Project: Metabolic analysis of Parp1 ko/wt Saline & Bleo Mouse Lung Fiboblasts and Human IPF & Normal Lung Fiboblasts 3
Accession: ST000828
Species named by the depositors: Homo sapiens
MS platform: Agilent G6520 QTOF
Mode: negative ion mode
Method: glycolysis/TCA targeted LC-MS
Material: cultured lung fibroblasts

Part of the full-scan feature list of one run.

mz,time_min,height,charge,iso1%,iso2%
152.933,33.86,7.5e2,-,-,-
174.989,33.86,7.4e2,-,-,-
316.061,33.88,7.3e2,-,-,-
121.032,33.90,1.3e3,-,-,-
183.004,33.90,9.1e2,-,-,-
423.093,33.90,7.1e2,-,-,-
274.053,33.91,9.9e2,-,-,-
271.085,33.91,7.5e2,-,-,-
685.610,33.93,7.4e2,-,-,-
897.017,33.96,8.9e2,-,-,-
976.005,33.98,7.2e2,-,-,-
269.245,34.00,8.6e2,-,-,-
269.248,34.01,8.2e2,-,-,-
223.018,34.01,8.1e2,-,-,-
225.078,34.03,7.8e2,-,-,-
156.989,34.03,7.3e2,-,-,-
258.921,34.05,9.4e2,-,-,-
194.905,34.06,1.8e3,-,-,-
263.054,34.08,1.2e3,-,-,-
210.929,34.10,1.1e3,-,-,-
150.933,34.11,7.1e2,-,-,-
174.991,34.13,8.7e2,-,-,-
279.232,34.13,7.9e2,-,-,-
281.248,34.15,1.6e3,-,-,-
724.493,34.15,1.0e3,-,-,-
262.064,34.15,7.4e2,-,-,-
347.008,34.16,7.7e2,-,-,-
121.035,34.20,8.7e2,-,-,-
603.956,34.23,1.1e3,-,-,-
999.018,34.23,8.6e2,-,-,-
969.002,34.23,8.4e2,-,-,-
978.982,34.23,7.3e2,-,-,-
305.245,34.23,7.1e2,-,-,-
1007.995,34.25,9.3e2,-,-,-
723.975,34.25,8.0e2,-,-,-
250.041,34.25,7.6e2,-,-,-
263.050,34.28,1.1e3,-,-,-
293.177,34.30,7.2e2,-,-,-
884.007,34.31,7.3e2,-,-,-
723.484,34.33,8.5e2,-,-,-
223.020,34.33,7.2e2,-,-,-
258.921,34.36,7.4e2,-,-,-
724.986,34.38,8.2e2,-,-,-
263.051,34.40,1.3e3,-,-,-
199.170,34.41,8.6e2,-,-,-
299.006,34.45,8.5e2,-,-,-
183.005,34.46,8.9e2,-,-,-
305.025,34.46,8.7e2,-,-,-
242.216,34.46,7.6e2,-,-,-
208.069,34.50,1.1e3,-,-,-
232.922,34.51,7.5e2,-,-,-
725.505,34.55,7.7e2,-,-,-
1008.003,34.58,1.0e3,-,-,-
235.178,34.58,9.9e2,-,-,-
435.082,34.60,8.1e2,-,-,-
258.916,34.65,8.8e2,-,-,-
271.087,34.66,8.8e2,-,-,-
293.173,34.70,7.4e2,-,-,-
269.246,34.73,9.5e2,-,-,-
347.007,34.75,8.3e2,-,-,-
129.092,34.76,9.5e2,-,-,-
935.966,34.78,1.0e3,-,-,-
305.023,34.80,1.6e3,-,-,-
235.182,34.81,1.1e3,-,-,-
